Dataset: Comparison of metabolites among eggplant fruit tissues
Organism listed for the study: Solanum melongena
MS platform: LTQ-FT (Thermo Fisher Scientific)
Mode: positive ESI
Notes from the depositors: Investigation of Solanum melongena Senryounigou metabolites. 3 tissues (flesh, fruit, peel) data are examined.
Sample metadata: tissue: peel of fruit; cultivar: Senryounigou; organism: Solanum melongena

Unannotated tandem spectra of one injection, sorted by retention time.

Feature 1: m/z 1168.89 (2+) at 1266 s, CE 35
822.81 <0.038>
903.56 <0.041>
904.28 <0.062>
1049.99 <0.250>
1050.74 <0.060>
1071.86 <0.102>
1130.79 <0.785>
1131.46 <1.000>
1138.88 <0.225>
1139.67 <0.054>

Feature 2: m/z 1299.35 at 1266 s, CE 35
655.11 <0.460>
656.23 <0.093>
683.20 <1.000>
684.31 <0.150>
817.12 <0.278>
818.15 <0.067>
845.02 <0.189>
1093.08 <0.073>
1109.15 <0.222>
1137.05 <0.418>
1138.02 <0.106>
1255.13 <0.154>
1271.13 <0.522>
1272.27 <0.241>

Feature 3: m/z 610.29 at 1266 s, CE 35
195.18 <0.143>
236.16 <0.097>
365.35 <0.110>
366.34 <0.040>
368.26 <0.115>
397.27 <1.000>
398.30 <0.243>
436.15 <0.120>
448.25 <0.893>
449.26 <0.231>
450.34 <0.046>
577.32 <0.243>
578.29 <0.064>
592.20 <0.043>

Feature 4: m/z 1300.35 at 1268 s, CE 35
655.23 <0.323>
656.23 <0.086>
683.11 <1.000>
684.11 <0.254>
817.07 <0.145>
844.90 <0.169>
846.02 <0.099>
1093.33 <0.100>
1109.14 <0.129>
1137.11 <0.383>
1138.17 <0.132>
1271.20 <0.428>
1272.16 <0.124>
1273.16 <0.154>

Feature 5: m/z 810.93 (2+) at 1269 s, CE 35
665.85 <0.152>
666.63 <0.190>
680.10 <0.972>
681.11 <0.164>
722.66 <0.303>
736.38 <1.000>
736.98 <0.845>
737.64 <0.273>
787.84 <0.169>
793.31 <0.164>
1065.48 <0.151>
1164.57 <0.360>
1165.61 <0.237>
1221.65 <0.167>

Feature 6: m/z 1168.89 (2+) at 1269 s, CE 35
904.00 <0.114>
926.05 <0.044>
1049.79 <0.139>
1050.46 <0.056>
1057.85 <0.044>
1071.62 <0.081>
1072.52 <0.047>
1130.64 <0.838>
1131.44 <1.000>
1137.41 <0.030>
1138.61 <0.134>
1139.28 <0.141>

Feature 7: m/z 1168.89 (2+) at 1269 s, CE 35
903.82 <0.097>
1049.90 <0.203>
1057.87 <0.036>
1072.02 <0.093>
1130.68 <1.000>
1131.42 <0.794>
1137.12 <0.032>
1139.00 <0.308>

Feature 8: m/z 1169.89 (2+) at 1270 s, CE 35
903.92 <0.078>
1049.95 <0.128>
1071.74 <0.036>
1073.07 <0.032>
1131.00 <1.000>
1131.91 <0.256>
1138.14 <0.049>
1139.08 <0.126>
1139.88 <0.065>

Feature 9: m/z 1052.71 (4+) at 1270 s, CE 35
597.31 <0.305>
742.97 <0.379>
823.71 <0.341>
824.55 <0.382>
969.93 <0.563>
970.72 <0.547>
1020.46 <0.322>
1024.35 <1.000>
1277.65 <0.358>
1283.62 <0.310>
1284.37 <0.485>
1314.43 <0.310>
1329.17 <0.317>
1646.40 <0.318>

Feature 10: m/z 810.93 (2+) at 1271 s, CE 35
665.91 <0.104>
666.70 <0.111>
679.87 <0.450>
680.61 <0.373>
722.59 <0.155>
736.62 <1.000>
737.63 <0.199>
788.14 <0.186>
793.01 <0.062>
1065.43 <0.075>
1164.55 <0.203>
1165.55 <0.138>
1221.65 <0.110>
1222.64 <0.061>

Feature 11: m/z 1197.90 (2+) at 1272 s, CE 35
955.15 <0.039>
1035.43 <0.041>
1057.08 <0.043>
1078.66 <0.066>
1086.89 <0.116>
1100.89 <0.212>
1102.98 <0.046>
1137.81 <0.124>
1138.56 <0.138>
1145.99 <0.277>
1160.03 <1.000>
1167.16 <0.079>
1167.95 <0.549>
1168.78 <0.151>

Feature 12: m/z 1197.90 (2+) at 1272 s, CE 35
940.86 <0.129>
995.30 <0.067>
1056.97 <0.085>
1064.81 <0.071>
1078.52 <0.092>
1086.89 <0.081>
1100.87 <0.198>
1137.81 <0.184>
1138.54 <0.086>
1145.96 <0.347>
1159.88 <1.000>
1165.82 <0.063>
1167.72 <0.710>
1168.37 <0.529>

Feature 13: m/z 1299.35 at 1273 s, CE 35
431.13 <0.053>
655.14 <0.185>
656.26 <0.056>
683.18 <1.000>
684.23 <0.200>
817.21 <0.130>
845.12 <0.151>
1109.16 <0.135>
1137.05 <0.406>
1138.18 <0.120>
1255.07 <0.104>
1256.07 <0.054>
1271.24 <0.231>
1272.23 <0.114>

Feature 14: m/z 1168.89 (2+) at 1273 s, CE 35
823.74 <0.056>
903.97 <0.113>
925.90 <0.123>
1049.51 <0.174>
1056.22 <0.057>
1064.09 <0.103>
1070.96 <0.089>
1072.00 <0.182>
1072.75 <0.079>
1129.85 <0.169>
1130.66 <0.884>
1131.39 <1.000>
1137.62 <0.125>
1139.05 <0.182>

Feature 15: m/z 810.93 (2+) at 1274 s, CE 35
665.80 <0.151>
666.58 <0.205>
680.11 <1.000>
681.03 <0.232>
722.45 <0.142>
723.11 <0.175>
736.35 <0.933>
737.09 <0.913>
788.18 <0.347>
1065.49 <0.148>
1164.56 <0.319>
1165.55 <0.170>
1221.65 <0.123>
1222.65 <0.111>

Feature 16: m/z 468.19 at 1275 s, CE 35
168.06 <0.134>
186.17 <0.273>
294.14 <0.089>
312.13 <1.000>
313.27 <0.065>
330.17 <0.348>
331.22 <0.032>
449.33 <0.082>
450.11 <0.172>
451.26 <0.036>

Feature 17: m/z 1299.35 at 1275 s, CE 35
655.29 <0.445>
683.13 <1.000>
684.23 <0.217>
817.19 <0.203>
845.08 <0.230>
846.07 <0.061>
1109.08 <0.172>
1110.05 <0.061>
1137.01 <0.508>
1138.06 <0.205>
1255.38 <0.117>
1256.30 <0.071>
1271.07 <0.385>
1272.20 <0.182>

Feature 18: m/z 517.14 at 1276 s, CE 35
163.11 <0.033>
337.04 <0.034>
499.09 <1.000>
500.05 <0.030>

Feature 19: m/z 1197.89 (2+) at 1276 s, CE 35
1079.25 <0.108>
1086.67 <0.071>
1087.27 <0.088>
1100.96 <0.134>
1102.45 <0.044>
1137.74 <0.095>
1138.35 <0.053>
1145.82 <0.110>
1146.59 <0.107>
1159.63 <0.284>
1160.44 <0.371>
1165.28 <0.131>
1167.98 <1.000>
1169.05 <0.120>

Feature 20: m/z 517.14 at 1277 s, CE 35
499.10 <1.000>

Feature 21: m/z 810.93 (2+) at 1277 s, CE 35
666.14 <0.202>
680.13 <0.626>
681.03 <0.163>
722.70 <0.158>
736.63 <1.000>
737.61 <0.161>
787.85 <0.112>
788.68 <0.094>
793.22 <0.107>
794.22 <0.058>
1065.51 <0.103>
1164.55 <0.188>
1165.63 <0.105>
1221.61 <0.083>

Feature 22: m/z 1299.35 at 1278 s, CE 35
655.21 <0.686>
683.15 <0.939>
684.14 <0.168>
817.16 <0.492>
818.16 <0.132>
845.14 <0.176>
1093.29 <0.197>
1109.03 <0.510>
1110.27 <0.108>
1137.07 <0.510>
1138.08 <0.120>
1255.18 <0.378>
1271.15 <1.000>
1272.21 <0.352>

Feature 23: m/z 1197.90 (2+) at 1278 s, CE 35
711.22 <0.061>
940.84 <0.090>
1079.03 <0.059>
1086.87 <0.196>
1087.63 <0.114>
1100.75 <0.120>
1138.13 <0.086>
1146.05 <0.125>
1159.71 <0.390>
1160.48 <0.432>
1165.09 <0.235>
1166.00 <0.061>
1167.73 <0.582>
1168.40 <1.000>

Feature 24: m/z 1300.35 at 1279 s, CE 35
655.18 <0.574>
656.32 <0.168>
683.16 <0.715>
817.11 <0.560>
844.98 <0.217>
1109.13 <0.487>
1110.18 <0.193>
1137.10 <0.528>
1138.12 <0.193>
1255.25 <0.332>
1256.20 <0.213>
1271.12 <1.000>
1272.17 <0.564>
1273.15 <0.211>

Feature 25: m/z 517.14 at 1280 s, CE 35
337.19 <0.031>
499.12 <1.000>

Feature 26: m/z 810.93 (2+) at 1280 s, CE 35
666.18 <0.344>
679.93 <0.724>
680.63 <0.433>
722.35 <0.195>
723.14 <0.136>
736.43 <1.000>
737.21 <0.891>
787.89 <0.195>
788.65 <0.123>
793.60 <0.133>
1065.52 <0.142>
1164.61 <0.316>
1165.64 <0.197>
1221.60 <0.133>

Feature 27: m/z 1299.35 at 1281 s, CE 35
655.20 <0.568>
656.33 <0.108>
683.19 <0.532>
684.25 <0.129>
817.04 <0.577>
845.03 <0.100>
1093.19 <0.123>
1109.02 <0.428>
1110.11 <0.215>
1137.11 <0.330>
1255.10 <0.323>
1256.14 <0.196>
1271.17 <1.000>
1272.30 <0.337>

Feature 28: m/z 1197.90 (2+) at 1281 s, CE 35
1078.95 <0.185>
1086.52 <0.111>
1087.28 <0.102>
1100.65 <0.124>
1101.50 <0.187>
1131.20 <0.061>
1137.96 <0.077>
1146.01 <0.139>
1159.57 <0.502>
1160.53 <0.512>
1165.15 <0.101>
1166.24 <0.116>
1167.61 <0.352>
1168.40 <1.000>

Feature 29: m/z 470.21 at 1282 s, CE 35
170.04 <0.151>
188.22 <0.173>
212.18 <0.033>
296.23 <0.105>
314.10 <1.000>
315.19 <0.047>
332.24 <0.361>
452.07 <0.144>

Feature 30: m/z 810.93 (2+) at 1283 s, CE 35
666.16 <0.204>
679.90 <0.364>
680.58 <0.368>
722.67 <0.187>
736.64 <1.000>
737.51 <0.265>
787.86 <0.111>
788.62 <0.139>
793.33 <0.097>
1065.61 <0.093>
1164.65 <0.179>
1165.59 <0.133>
1221.60 <0.078>
1222.71 <0.084>

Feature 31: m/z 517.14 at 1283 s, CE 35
337.17 <0.033>
371.30 <0.038>
499.08 <1.000>
500.10 <0.052>

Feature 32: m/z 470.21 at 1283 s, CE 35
170.05 <0.099>
188.22 <0.203>
296.20 <0.113>
314.07 <1.000>
315.28 <0.039>
332.21 <0.298>
451.34 <0.036>
452.03 <0.140>

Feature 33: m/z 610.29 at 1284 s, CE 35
195.15 <0.173>
236.30 <0.074>
365.20 <0.125>
366.21 <0.059>
368.31 <0.096>
396.27 <0.043>
397.28 <0.965>
398.26 <0.206>
436.24 <0.114>
448.25 <1.000>
449.31 <0.208>
577.34 <0.249>
578.30 <0.096>
591.30 <0.038>

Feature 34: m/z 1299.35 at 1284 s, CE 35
655.22 <0.422>
656.34 <0.119>
683.14 <0.474>
683.97 <0.145>
817.08 <0.448>
818.20 <0.109>
845.01 <0.102>
1093.20 <0.150>
1109.07 <0.365>
1137.26 <0.347>
1138.14 <0.081>
1255.18 <0.305>
1271.23 <1.000>
1272.15 <0.458>

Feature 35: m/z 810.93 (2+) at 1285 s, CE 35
666.12 <0.339>
679.84 <0.493>
680.64 <0.563>
722.82 <0.304>
728.14 <0.096>
736.45 <1.000>
737.12 <0.718>
788.16 <0.218>
793.66 <0.091>
1065.48 <0.153>
1164.56 <0.327>
1165.68 <0.187>
1221.67 <0.149>
1222.68 <0.091>

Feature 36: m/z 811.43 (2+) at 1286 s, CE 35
666.14 <0.141>
680.11 <0.584>
681.05 <0.120>
722.68 <0.152>
727.72 <0.090>
736.65 <1.000>
737.56 <0.234>
788.17 <0.190>
788.92 <0.073>
793.75 <0.070>
1065.51 <0.097>
1164.59 <0.216>
1165.63 <0.122>
1221.62 <0.089>

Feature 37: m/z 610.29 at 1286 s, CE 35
195.15 <0.161>
236.21 <0.096>
365.20 <0.150>
368.36 <0.093>
396.23 <0.047>
397.30 <0.977>
398.29 <0.216>
436.19 <0.121>
448.27 <1.000>
449.29 <0.261>
450.32 <0.053>
577.29 <0.270>
578.35 <0.071>
591.35 <0.043>

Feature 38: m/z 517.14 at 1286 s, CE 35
163.05 <0.034>
289.25 <0.079>
337.09 <0.046>
371.30 <0.072>
496.02 <0.035>
499.08 <1.000>
500.26 <0.066>

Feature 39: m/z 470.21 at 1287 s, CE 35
170.12 <0.127>
188.26 <0.199>
296.31 <0.105>
314.09 <1.000>
315.13 <0.045>
332.18 <0.325>
452.07 <0.211>
453.17 <0.066>

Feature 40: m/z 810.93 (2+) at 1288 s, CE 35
666.12 <0.311>
680.11 <1.000>
681.11 <0.190>
722.68 <0.267>
727.68 <0.093>
736.40 <0.817>
737.09 <0.919>
738.04 <0.090>
788.11 <0.290>
793.17 <0.089>
1065.60 <0.130>
1164.56 <0.278>
1165.54 <0.184>
1221.65 <0.125>

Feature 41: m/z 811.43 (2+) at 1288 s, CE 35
665.86 <0.094>
666.56 <0.068>
679.80 <0.258>
680.56 <0.328>
722.67 <0.098>
727.69 <0.062>
736.65 <1.000>
737.58 <0.184>
788.19 <0.170>
793.17 <0.081>
1065.51 <0.088>
1164.54 <0.178>
1165.58 <0.103>
1221.61 <0.078>

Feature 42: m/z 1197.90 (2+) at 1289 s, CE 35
954.82 <0.081>
1056.70 <0.051>
1057.50 <0.063>
1064.83 <0.200>
1079.13 <0.071>
1086.67 <0.052>
1100.88 <0.158>
1138.00 <0.827>
1145.79 <0.817>
1146.49 <0.627>
1159.70 <0.854>
1160.45 <0.801>
1167.96 <1.000>
1168.84 <0.120>

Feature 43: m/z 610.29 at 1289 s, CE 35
195.20 <0.149>
236.21 <0.086>
365.16 <0.138>
366.32 <0.039>
368.17 <0.104>
397.24 <1.000>
398.27 <0.237>
399.27 <0.034>
436.16 <0.138>
448.24 <0.992>
449.27 <0.214>
450.35 <0.038>
577.36 <0.200>
578.33 <0.077>

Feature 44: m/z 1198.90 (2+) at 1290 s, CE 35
1057.32 <0.106>
1064.93 <0.102>
1079.03 <0.106>
1100.87 <0.101>
1101.76 <0.063>
1137.43 <0.070>
1138.10 <0.671>
1138.80 <0.155>
1145.99 <1.000>
1146.98 <0.194>
1159.67 <0.806>
1160.42 <0.896>
1167.61 <0.500>
1168.43 <0.653>

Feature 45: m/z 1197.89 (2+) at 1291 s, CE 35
1056.88 <0.136>
1064.75 <0.087>
1078.57 <0.052>
1079.40 <0.091>
1086.93 <0.134>
1100.88 <0.158>
1137.98 <0.889>
1138.73 <0.055>
1145.73 <0.660>
1146.33 <0.693>
1159.64 <0.935>
1160.26 <1.000>
1167.67 <0.602>
1168.38 <0.598>

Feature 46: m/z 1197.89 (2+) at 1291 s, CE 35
954.70 <0.050>
1056.68 <0.041>
1057.37 <0.052>
1065.08 <0.110>
1078.71 <0.056>
1086.72 <0.049>
1087.49 <0.047>
1100.84 <0.109>
1138.02 <0.568>
1146.03 <0.728>
1159.69 <0.763>
1160.33 <0.319>
1167.96 <1.000>

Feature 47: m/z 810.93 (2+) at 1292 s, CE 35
666.19 <0.298>
679.85 <0.647>
680.56 <0.613>
722.43 <0.149>
723.04 <0.178>
727.66 <0.112>
736.42 <0.875>
737.10 <1.000>
788.17 <0.249>
793.65 <0.146>
1065.53 <0.141>
1164.57 <0.291>
1165.55 <0.184>
1222.69 <0.115>

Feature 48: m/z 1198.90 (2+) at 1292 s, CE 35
1057.52 <0.107>
1064.99 <0.139>
1078.95 <0.123>
1086.94 <0.069>
1100.66 <0.126>
1101.43 <0.101>
1138.07 <0.611>
1138.87 <0.167>
1146.01 <0.839>
1146.82 <0.162>
1159.69 <0.583>
1160.36 <1.000>
1167.71 <0.490>
1168.42 <0.555>

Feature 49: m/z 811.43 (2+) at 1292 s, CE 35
666.11 <0.186>
679.78 <0.331>
680.42 <0.249>
681.05 <0.101>
723.09 <0.129>
728.18 <0.074>
736.67 <1.000>
737.64 <0.145>
788.28 <0.261>
793.17 <0.083>
1065.51 <0.089>
1164.56 <0.233>
1165.58 <0.144>
1221.61 <0.091>

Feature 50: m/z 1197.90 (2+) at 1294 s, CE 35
1056.95 <0.063>
1064.81 <0.080>
1078.87 <0.066>
1100.84 <0.086>
1137.94 <0.464>
1138.78 <0.046>
1145.99 <0.604>
1146.92 <0.048>
1153.97 <0.031>
1159.97 <1.000>
1160.84 <0.109>
1167.68 <0.441>
1168.42 <0.349>

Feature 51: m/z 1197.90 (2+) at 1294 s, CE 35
1056.79 <0.060>
1064.82 <0.062>
1079.04 <0.077>
1086.71 <0.066>
1100.62 <0.059>
1101.34 <0.032>
1137.69 <0.308>
1138.38 <0.181>
1145.96 <0.612>
1159.86 <1.000>
1167.75 <0.553>
1168.49 <0.082>

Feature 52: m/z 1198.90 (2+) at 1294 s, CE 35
933.00 <0.047>
954.83 <0.052>
1057.16 <0.087>
1065.08 <0.055>
1079.04 <0.089>
1100.52 <0.065>
1137.72 <0.152>
1138.38 <0.363>
1145.71 <0.282>
1146.43 <0.423>
1159.98 <1.000>
1160.78 <0.153>
1167.78 <0.356>
1168.45 <0.401>

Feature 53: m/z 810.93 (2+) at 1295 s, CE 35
666.05 <0.205>
680.07 <0.575>
681.05 <0.147>
722.63 <0.161>
727.66 <0.074>
736.66 <1.000>
737.58 <0.163>
788.10 <0.175>
789.07 <0.075>
793.49 <0.114>
1065.62 <0.105>
1164.66 <0.203>
1165.62 <0.146>
1221.62 <0.098>

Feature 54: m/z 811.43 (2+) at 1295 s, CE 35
666.01 <0.108>
666.68 <0.057>
679.85 <0.338>
680.55 <0.313>
722.64 <0.118>
736.66 <1.000>
737.53 <0.084>
788.17 <0.097>
793.21 <0.056>
1065.52 <0.067>
1164.52 <0.164>
1165.56 <0.098>
1221.55 <0.070>
1222.68 <0.060>

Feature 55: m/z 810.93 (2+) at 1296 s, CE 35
665.91 <0.109>
666.60 <0.216>
680.10 <0.975>
681.18 <0.253>
722.50 <0.132>
723.13 <0.143>
736.42 <1.000>
737.06 <0.964>
788.15 <0.344>
1065.57 <0.174>
1066.63 <0.107>
1164.58 <0.344>
1165.61 <0.215>
1221.65 <0.133>

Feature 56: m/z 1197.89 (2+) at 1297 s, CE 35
1056.77 <0.134>
1064.38 <0.068>
1078.73 <0.076>
1079.41 <0.091>
1087.10 <0.066>
1100.60 <0.147>
1101.28 <0.061>
1137.96 <0.527>
1138.88 <0.080>
1145.72 <0.362>
1146.38 <0.420>
1159.71 <0.716>
1160.47 <0.625>
1167.98 <1.000>

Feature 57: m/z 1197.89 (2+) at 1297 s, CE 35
910.74 <0.068>
1029.90 <0.040>
1056.86 <0.077>
1064.79 <0.073>
1078.82 <0.073>
1100.79 <0.147>
1138.00 <0.445>
1138.79 <0.042>
1145.74 <0.548>
1146.38 <0.162>
1159.91 <1.000>
1166.86 <0.145>
1167.81 <0.455>
1168.45 <0.106>

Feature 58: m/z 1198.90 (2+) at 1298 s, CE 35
1064.99 <0.075>
1086.57 <0.088>
1100.68 <0.130>
1137.97 <0.568>
1138.80 <0.227>
1145.74 <0.405>
1146.43 <0.745>
1147.39 <0.082>
1158.80 <0.082>
1159.63 <0.896>
1160.38 <1.000>
1161.10 <0.080>
1167.61 <0.708>
1168.42 <0.710>

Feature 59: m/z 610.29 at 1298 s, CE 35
174.16 <0.042>
195.05 <0.170>
236.18 <0.068>
365.18 <0.120>
368.28 <0.100>
397.28 <1.000>
398.30 <0.218>
434.33 <0.040>
436.14 <0.134>
448.29 <0.981>
449.26 <0.243>
450.36 <0.042>
577.31 <0.261>
578.27 <0.072>

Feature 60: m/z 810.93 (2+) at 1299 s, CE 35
665.90 <0.200>
666.53 <0.239>
680.13 <1.000>
681.10 <0.123>
722.73 <0.293>
736.44 <0.967>
737.10 <0.819>
738.06 <0.116>
787.82 <0.170>
788.57 <0.139>
793.14 <0.153>
1065.43 <0.117>
1164.61 <0.317>
1165.68 <0.157>

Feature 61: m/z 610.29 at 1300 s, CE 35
195.07 <0.166>
236.12 <0.074>
365.22 <0.105>
366.36 <0.038>
368.27 <0.082>
397.29 <1.000>
398.31 <0.233>
434.27 <0.038>
436.26 <0.119>
448.27 <0.915>
449.27 <0.215>
577.37 <0.165>
578.37 <0.091>
592.31 <0.039>

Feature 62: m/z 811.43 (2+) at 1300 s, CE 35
666.12 <0.243>
679.87 <0.574>
680.69 <0.568>
722.71 <0.294>
727.64 <0.110>
736.48 <1.000>
737.10 <0.875>
788.17 <0.286>
793.59 <0.129>
1065.66 <0.168>
1164.72 <0.265>
1165.60 <0.190>
1221.63 <0.124>
1222.61 <0.092>

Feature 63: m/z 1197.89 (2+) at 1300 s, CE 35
910.90 <0.056>
1064.87 <0.106>
1079.36 <0.069>
1100.53 <0.073>
1101.19 <0.134>
1137.64 <0.211>
1138.46 <0.422>
1145.92 <0.575>
1147.01 <0.068>
1159.08 <0.156>
1159.99 <1.000>
1160.84 <0.198>
1167.62 <0.376>
1168.37 <0.539>

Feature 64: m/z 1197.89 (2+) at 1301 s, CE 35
1057.04 <0.089>
1064.75 <0.160>
1079.07 <0.092>
1100.57 <0.134>
1129.79 <0.052>
1137.71 <0.256>
1138.32 <0.329>
1145.94 <0.843>
1153.23 <0.078>
1158.92 <0.117>
1159.79 <1.000>
1160.41 <0.381>
1167.72 <0.583>
1168.42 <0.258>

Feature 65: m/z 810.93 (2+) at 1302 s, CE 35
665.87 <0.149>
666.65 <0.188>
679.82 <0.443>
680.54 <0.624>
722.69 <0.270>
736.43 <0.948>
737.11 <1.000>
788.11 <0.234>
793.18 <0.108>
1065.50 <0.145>
1164.62 <0.291>
1165.57 <0.175>
1221.61 <0.140>
1222.72 <0.094>

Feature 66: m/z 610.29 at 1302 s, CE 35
195.16 <0.177>
236.24 <0.066>
365.32 <0.114>
366.36 <0.046>
368.34 <0.086>
396.26 <0.061>
397.29 <1.000>
398.36 <0.246>
436.22 <0.155>
448.25 <0.974>
449.26 <0.220>
577.39 <0.228>
578.43 <0.081>
592.29 <0.057>

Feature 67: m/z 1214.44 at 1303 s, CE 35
539.20 <0.032>
743.38 <0.037>
758.38 <0.122>
760.22 <1.000>
761.31 <0.343>
762.26 <0.045>
870.42 <0.037>
919.95 <0.031>
922.30 <0.561>
923.33 <0.172>
1115.85 <0.035>
1174.87 <0.067>
1175.98 <0.044>
1181.79 <0.042>

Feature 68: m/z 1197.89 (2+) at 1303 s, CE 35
911.08 <0.081>
1056.84 <0.060>
1064.97 <0.078>
1078.71 <0.058>
1079.61 <0.071>
1137.70 <0.277>
1138.45 <0.285>
1145.70 <0.543>
1146.54 <0.426>
1159.89 <1.000>
1160.84 <0.129>
1166.44 <0.059>
1167.91 <0.554>
1168.91 <0.069>

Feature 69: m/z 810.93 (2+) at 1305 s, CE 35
666.17 <0.210>
667.05 <0.061>
679.84 <0.378>
680.58 <0.353>
722.62 <0.130>
736.65 <1.000>
737.53 <0.144>
788.20 <0.156>
789.06 <0.049>
793.19 <0.121>
1065.51 <0.090>
1164.56 <0.223>
1165.67 <0.137>
1221.63 <0.120>

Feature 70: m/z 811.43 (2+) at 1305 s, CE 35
666.14 <0.151>
679.90 <0.336>
680.56 <0.319>
722.68 <0.154>
736.66 <1.000>
737.48 <0.183>
738.19 <0.070>
788.15 <0.169>
789.13 <0.073>
793.66 <0.082>
1065.57 <0.059>
1164.65 <0.181>
1165.56 <0.101>
1221.63 <0.082>

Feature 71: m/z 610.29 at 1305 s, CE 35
195.10 <0.187>
236.14 <0.088>
365.26 <0.126>
368.21 <0.095>
396.42 <0.052>
397.29 <1.000>
398.29 <0.221>
399.35 <0.057>
436.21 <0.141>
448.24 <0.976>
449.30 <0.250>
450.36 <0.047>
577.32 <0.272>
578.40 <0.064>

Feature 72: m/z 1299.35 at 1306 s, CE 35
639.16 <0.041>
655.22 <0.309>
683.28 <0.064>
817.18 <0.362>
818.17 <0.060>
845.21 <0.050>
1093.34 <0.087>
1109.21 <0.271>
1110.25 <0.036>
1137.05 <0.076>
1255.14 <0.162>
1256.12 <0.073>
1271.15 <1.000>
1272.25 <0.369>

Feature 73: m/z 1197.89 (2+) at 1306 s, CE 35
1056.83 <0.122>
1065.00 <0.152>
1086.76 <0.091>
1101.01 <0.144>
1138.05 <0.372>
1138.88 <0.098>
1145.98 <0.919>
1146.92 <0.162>
1159.35 <0.181>
1160.11 <1.000>
1160.89 <0.263>
1167.01 <0.122>
1168.02 <0.828>
1168.85 <0.121>

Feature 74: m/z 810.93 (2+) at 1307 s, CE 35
665.93 <0.139>
666.62 <0.086>
679.78 <0.345>
680.56 <0.376>
722.64 <0.173>
728.13 <0.062>
736.68 <1.000>
737.60 <0.227>
788.16 <0.161>
1065.48 <0.086>
1066.58 <0.061>
1164.59 <0.197>
1165.61 <0.133>
1221.64 <0.112>

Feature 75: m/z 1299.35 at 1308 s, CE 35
639.32 <0.047>
655.27 <0.356>
656.27 <0.049>
683.22 <0.067>
801.17 <0.043>
817.11 <0.444>
818.14 <0.067>
1109.12 <0.304>
1110.16 <0.069>
1137.17 <0.151>
1255.14 <0.172>
1256.25 <0.054>
1271.16 <1.000>
1272.25 <0.520>

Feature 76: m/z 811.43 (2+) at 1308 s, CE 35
666.14 <0.239>
667.02 <0.110>
679.89 <0.681>
680.58 <0.671>
722.69 <0.306>
736.49 <1.000>
737.13 <0.915>
738.20 <0.124>
788.17 <0.398>
793.31 <0.169>
1065.59 <0.173>
1164.67 <0.340>
1165.56 <0.170>
1221.65 <0.136>

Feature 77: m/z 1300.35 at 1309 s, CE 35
655.13 <0.285>
656.20 <0.124>
683.11 <0.075>
817.12 <0.358>
818.24 <0.173>
845.00 <0.060>
1109.09 <0.314>
1110.12 <0.167>
1137.16 <0.093>
1255.16 <0.186>
1256.18 <0.062>
1271.20 <1.000>
1272.19 <0.441>
1273.16 <0.117>

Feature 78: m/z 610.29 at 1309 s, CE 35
195.18 <0.147>
236.26 <0.085>
365.22 <0.121>
366.31 <0.049>
368.28 <0.080>
397.24 <0.946>
398.32 <0.246>
436.33 <0.115>
448.31 <1.000>
449.25 <0.227>
450.31 <0.040>
577.27 <0.210>
578.36 <0.075>
592.29 <0.047>

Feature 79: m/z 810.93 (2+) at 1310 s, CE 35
666.06 <0.269>
680.08 <0.872>
681.04 <0.250>
722.68 <0.337>
727.74 <0.095>
736.41 <1.000>
737.16 <0.852>
788.19 <0.237>
793.20 <0.177>
1065.54 <0.117>
1066.60 <0.084>
1164.61 <0.310>
1165.56 <0.230>
1221.65 <0.138>

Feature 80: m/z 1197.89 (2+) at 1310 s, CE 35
910.74 <0.041>
932.97 <0.040>
1057.02 <0.164>
1065.05 <0.095>
1087.47 <0.043>
1100.66 <0.072>
1137.69 <0.395>
1138.48 <0.389>
1146.02 <1.000>
1146.83 <0.083>
1159.67 <0.649>
1160.37 <0.851>
1166.66 <0.045>
1168.00 <0.947>

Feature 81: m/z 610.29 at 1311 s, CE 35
174.17 <0.031>
195.12 <0.168>
236.31 <0.075>
365.21 <0.114>
366.21 <0.061>
368.33 <0.125>
397.25 <1.000>
398.28 <0.243>
436.20 <0.144>
448.30 <0.910>
449.28 <0.194>
577.35 <0.270>
578.43 <0.082>
592.42 <0.044>

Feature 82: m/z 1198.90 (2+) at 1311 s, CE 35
1056.78 <0.091>
1057.57 <0.077>
1064.91 <0.145>
1086.81 <0.044>
1100.88 <0.088>
1101.85 <0.047>
1137.77 <0.324>
1138.58 <0.337>
1146.08 <1.000>
1146.86 <0.124>
1159.67 <0.512>
1160.37 <0.817>
1167.67 <0.456>
1168.36 <0.557>

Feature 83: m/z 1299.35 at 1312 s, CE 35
655.30 <0.279>
656.32 <0.060>
683.20 <0.082>
801.31 <0.060>
817.11 <0.404>
818.16 <0.099>
1093.42 <0.059>
1109.26 <0.246>
1110.24 <0.059>
1137.13 <0.167>
1255.17 <0.150>
1256.19 <0.086>
1271.15 <1.000>
1272.21 <0.339>

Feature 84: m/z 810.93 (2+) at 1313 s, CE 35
665.78 <0.086>
666.50 <0.122>
680.10 <0.698>
681.06 <0.140>
722.43 <0.120>
723.15 <0.131>
736.65 <1.000>
737.57 <0.211>
788.11 <0.179>
1065.52 <0.107>
1164.60 <0.218>
1165.55 <0.114>
1221.60 <0.119>
1222.59 <0.070>

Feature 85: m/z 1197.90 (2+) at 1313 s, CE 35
955.23 <0.064>
1056.87 <0.062>
1064.77 <0.072>
1065.48 <0.068>
1100.89 <0.155>
1137.99 <0.569>
1138.88 <0.070>
1145.78 <0.581>
1146.48 <0.436>
1153.91 <0.057>
1159.01 <0.090>
1159.90 <1.000>
1167.50 <0.228>
1168.34 <0.392>

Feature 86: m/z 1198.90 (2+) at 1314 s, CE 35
1056.78 <0.073>
1065.16 <0.102>
1087.07 <0.104>
1100.90 <0.081>
1137.73 <0.418>
1138.45 <0.373>
1145.85 <0.660>
1146.70 <0.468>
1159.32 <0.090>
1160.01 <1.000>
1160.86 <0.347>
1162.56 <0.070>
1167.64 <0.466>
1168.40 <0.619>

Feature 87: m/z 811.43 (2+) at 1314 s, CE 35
665.87 <0.120>
666.71 <0.066>
680.09 <0.621>
681.12 <0.105>
722.38 <0.090>
723.20 <0.061>
736.60 <1.000>
737.53 <0.220>
787.93 <0.095>
788.70 <0.086>
793.05 <0.077>
1065.53 <0.062>
1164.58 <0.192>
1165.57 <0.089>

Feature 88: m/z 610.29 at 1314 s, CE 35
192.13 <0.035>
195.11 <0.157>
236.18 <0.067>
365.35 <0.141>
368.21 <0.105>
396.35 <0.055>
397.33 <1.000>
398.29 <0.299>
436.28 <0.167>
448.26 <0.963>
449.27 <0.264>
577.36 <0.257>
578.37 <0.117>
592.51 <0.042>

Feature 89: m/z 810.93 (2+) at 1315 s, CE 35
665.89 <0.183>
666.59 <0.109>
679.83 <0.566>
680.60 <0.492>
722.79 <0.254>
736.35 <0.900>
737.08 <1.000>
788.08 <0.209>
793.35 <0.136>
1065.50 <0.144>
1164.57 <0.308>
1165.63 <0.185>
1221.60 <0.146>
1222.62 <0.112>

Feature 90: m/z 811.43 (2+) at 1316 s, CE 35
666.11 <0.172>
680.09 <0.624>
681.03 <0.117>
722.47 <0.094>
723.11 <0.102>
736.65 <1.000>
737.61 <0.219>
788.17 <0.162>
793.26 <0.066>
1065.49 <0.084>
1164.53 <0.207>
1165.59 <0.124>
1221.57 <0.089>
1222.63 <0.056>

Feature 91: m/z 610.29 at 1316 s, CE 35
195.15 <0.153>
236.18 <0.087>
365.18 <0.102>
366.26 <0.043>
368.19 <0.116>
397.24 <1.000>
398.32 <0.238>
436.27 <0.118>
448.26 <0.953>
449.27 <0.216>
450.27 <0.035>
577.32 <0.239>
578.33 <0.078>
592.46 <0.046>
